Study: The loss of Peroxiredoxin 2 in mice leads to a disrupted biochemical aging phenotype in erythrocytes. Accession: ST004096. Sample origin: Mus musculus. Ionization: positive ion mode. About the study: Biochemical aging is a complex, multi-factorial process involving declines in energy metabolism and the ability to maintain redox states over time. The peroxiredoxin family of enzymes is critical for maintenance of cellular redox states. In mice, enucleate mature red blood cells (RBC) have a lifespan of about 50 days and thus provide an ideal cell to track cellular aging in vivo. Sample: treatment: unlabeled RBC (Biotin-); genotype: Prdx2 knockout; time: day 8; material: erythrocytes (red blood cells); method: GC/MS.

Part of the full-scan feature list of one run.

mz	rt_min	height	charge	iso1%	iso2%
98.2	4.73	7.7e4	-	-	-
112.2	4.73	7.5e4	-	-	-
89.1	4.73	7.2e4	-	-	-
210.2	4.73	7.1e4	-	-	-
113.1	4.73	3.0e5	-	-	-
63.1	4.73	2.8e5	-	-	-
99.1	4.73	2.6e5	-	-	-
68.1	4.73	1.9e5	-	-	-
269.4	4.73	1.3e5	-	-	-
145.2	4.73	1.3e5	-	-	-
81.1	4.73	1.1e5	-	-	-
53.1	4.73	1.0e5	-	-	-
82.1	4.73	7.9e4	-	-	-
135.1	4.73	7.1e4	-	-	-
185.1	4.73	6.7e4	-	-	-
80.6	4.73	6.7e4	-	-	-
169.3	4.74	1.2e5	-	-	-
94.5	4.75	1.1e5	-	-	-
133.0	4.75	2.5e5	-	-	-
66.1	4.75	1.8e5	-	-	-
102.8	4.75	1.7e5	-	-	-
218.2	4.75	1.6e5	-	-	-
191.1	4.75	1.2e5	-	-	-
101.9	4.75	1.1e5	-	-	-
103.6	4.75	8.9e4	-	-	-
191.2	4.76	2.9e5	-	-	-
71.7	4.76	2.3e5	-	-	-
103.0	4.76	2.3e5	-	-	-
146.0	4.76	2.1e5	-	-	-
114.1	4.76	1.9e5	-	-	-
93.9	4.76	1.6e5	-	-	-
101.0	4.76	1.3e5	-	-	-
128.1	4.76	1.1e5	-	-	-
132.2	4.76	9.4e4	-	-	-
146.4	4.76	2.0e5	-	-	-
189.1	4.76	7.1e4	-	-	-
267.3	4.77	6.5e4	-	-	-
68.1	4.78	2.1e5	-	-	-
102.1	4.78	7.3e4	-	-	-
96.2	4.78	2.2e5	1	8	9
209.2	4.78	8.9e4	-	-	-
67.8	4.78	8.3e4	-	-	-
169.6	4.79	8.8e4	-	-	-
55.0	4.80	7.3e4	-	-	-
57.1	4.86	2.0e5	-	-	-
88.7	4.86	8.9e4	-	-	-
79.1	4.86	8.8e4	-	-	-
54.2	4.86	2.6e5	-	-	-
76.1	4.86	2.5e5	-	-	-
91.1	4.86	2.3e5	1	10	-
70.1	4.86	2.1e5	-	-	-
61.1	4.86	1.6e5	-	-	-
89.1	4.86	1.6e5	-	-	-
66.0	4.86	8.5e4	-	-	-
80.0	4.86	7.6e4	-	-	-
53.2	4.86	7.2e4	-	-	-
84.1	4.86	6.7e4	-	-	-
154.1	4.86	1.1e5	-	-	-
267.1	4.86	9.9e4	-	-	-
60.2	4.86	6.5e4	-	-	-
169.0	4.87	6.5e4	-	-	-
146.7	4.88	2.4e5	-	-	-
59.1	4.89	3.0e5	-	-	-
56.1	4.89	2.4e5	-	-	-
101.1	4.89	2.2e5	-	-	-
203.2	4.89	1.9e5	-	-	-
116.1	4.89	1.1e5	-	-	-
146.1	4.89	9.2e4	-	-	-
142.1	4.89	1.9e5	-	-	-
120.1	4.90	1.1e5	-	-	-
145.8	4.91	7.7e4	-	-	-
86.6	4.91	1.0e5	-	-	-
100.2	4.92	2.2e5	-	-	-
81.1	4.92	1.1e5	-	-	-
131.1	4.92	2.8e5	-	-	-
58.1	4.92	2.6e5	-	-	-
133.0	4.92	2.6e5	-	-	-
86.1	4.92	2.4e5	-	-	-
132.1	4.92	2.3e5	-	-	-
145.3	4.92	2.2e5	-	-	-
71.1	4.92	2.1e5	-	-	-
281.1	4.92	1.9e5	1	24	-
57.0	4.92	1.4e5	-	-	-
87.2	4.92	1.3e5	-	-	-
60.1	4.92	1.2e5	-	-	-
117.1	4.92	1.1e5	-	-	-
55.1	4.92	9.6e4	-	-	-
79.3	4.92	9.2e4	-	-	-
130.3	4.92	8.4e4	-	-	-
51.3	4.92	7.1e4	-	-	-
61.2	4.93	9.4e4	-	-	-
84.1	4.93	6.4e4	-	-	-
145.0	4.93	6.8e4	-	-	-
115.1	4.94	6.9e4	-	-	-
133.3	4.95	1.1e5	-	-	-
170.0	4.97	6.3e4	-	-	-
280.6	4.98	7.3e4	-	-	-
95.9	4.98	7.5e4	-	-	-
78.0	5.00	7.2e4	-	-	-
132.1	5.00	6.3e4	-	-	-
193.1	5.01	1.1e5	-	-	-
143.1	5.01	7.1e4	-	-	-
131.1	5.02	2.0e5	-	-	-
189.1	5.02	1.8e5	-	-	-
144.2	5.02	1.5e5	-	-	-
59.1	5.02	1.4e5	-	-	-
56.2	5.02	1.2e5	-	-	-
71.2	5.02	1.2e5	-	-	-
203.2	5.02	1.1e5	-	-	-
70.1	5.02	8.2e4	-	-	-
61.0	5.02	6.5e4	-	-	-
145.1	5.02	6.4e4	-	-	-
117.2	5.02	6.4e4	-	-	-
146.4	5.02	2.2e5	-	-	-
86.0	5.02	9.5e4	-	-	-
96.0	5.02	7.7e4	-	-	-
84.1	5.02	6.8e4	-	-	-
96.2	5.03	1.1e5	-	-	-
99.1	5.03	6.3e4	-	-	-
355.1	5.03	9.2e4	-	-	-
269.2	5.03	6.7e4	-	-	-
148.8	5.03	6.4e4	-	-	-
355.3	5.03	8.4e4	-	-	-
267.1	5.04	1.6e5	-	-	-
206.4	5.05	1.1e5	-	-	-
144.1	5.05	8.0e4	-	-	-
89.1	5.05	7.1e4	-	-	-
281.7	5.06	7.0e4	-	-	-
116.1	5.06	6.5e4	-	-	-
281.2	5.07	1.3e5	-	-	-
100.1	5.08	9.7e4	-	-	-
116.2	5.08	9.2e4	-	-	-
158.2	5.09	1.5e5	-	-	-
86.1	5.10	2.2e5	-	-	-
117.1	5.10	8.3e4	-	-	-
69.0	5.11	2.6e5	-	-	-
148.2	5.11	2.4e5	-	-	-
188.2	5.11	2.2e5	-	-	-
216.2	5.11	1.9e5	1	22	-
133.0	5.11	1.2e5	-	-	-
231.2	5.11	1.1e5	-	-	-
131.0	5.11	9.0e4	-	-	-
58.1	5.11	8.1e4	-	-	-
115.1	5.11	6.3e4	-	-	-
146.0	5.12	1.1e5	-	-	-
267.1	5.13	1.2e5	-	-	-
192.2	5.13	2.3e5	-	-	-
190.4	5.13	1.2e5	-	-	-
193.1	5.13	1.2e5	-	-	-
209.1	5.13	9.7e4	-	-	-
149.2	5.13	9.1e4	-	-	-
204.2	5.13	7.0e4	-	-	-
66.0	5.14	8.5e4	-	-	-
206.5	5.14	1.4e5	-	-	-
56.2	5.14	7.7e4	-	-	-
76.2	5.16	1.1e5	-	-	-
146.4	5.19	1.7e5	-	-	-
115.4	5.20	6.9e4	-	-	-
115.0	5.21	1.1e5	-	-	-
206.2	5.21	8.8e4	-	-	-
72.1	5.22	1.8e5	-	-	-
206.6	5.22	1.8e5	-	-	-
145.9	5.22	9.2e4	-	-	-
242.1	5.22	8.4e4	1	25	-
192.1	5.22	2.2e5	-	-	-
100.1	5.22	1.2e5	-	-	-
120.0	5.22	9.8e4	-	-	-
56.1	5.22	8.2e4	-	-	-
58.2	5.23	8.1e4	-	-	-
117.0	5.25	1.6e5	-	-	-
133.0	5.25	9.3e4	-	-	-
96.1	5.25	8.9e4	-	-	-
193.1	5.25	8.6e4	-	-	-
116.2	5.25	6.6e4	-	-	-
191.2	5.25	1.5e5	-	-	-
130.9	5.25	6.5e4	-	-	-
72.0	5.25	1.3e5	-	-	-
187.9	5.26	1.2e5	-	-	-
280.8	5.27	7.0e4	-	-	-
68.8	5.28	1.4e5	-	-	-
179.1	5.28	7.5e4	-	-	-
282.1	5.31	1.5e5	-	-	-
205.3	5.31	7.4e4	-	-	-
100.1	5.31	6.9e4	-	-	-
188.2	5.32	2.8e5	-	-	-
146.2	5.32	1.4e5	-	-	-
66.1	5.32	1.1e5	-	-	-
283.2	5.32	7.9e4	-	-	-
145.1	5.32	7.2e4	-	-	-
69.1	5.32	2.1e5	-	-	-
133.0	5.32	1.9e5	-	-	-
115.1	5.32	1.7e5	-	-	-
216.2	5.32	1.7e5	1	22	10
114.1	5.32	1.2e5	-	-	-
79.1	5.32	1.1e5	-	-	-
70.1	5.32	9.8e4	-	-	-
119.0	5.32	9.6e4	-	-	-
55.1	5.32	9.3e4	-	-	-
106.0	5.32	8.5e4	-	-	-
83.7	5.32	7.5e4	-	-	-
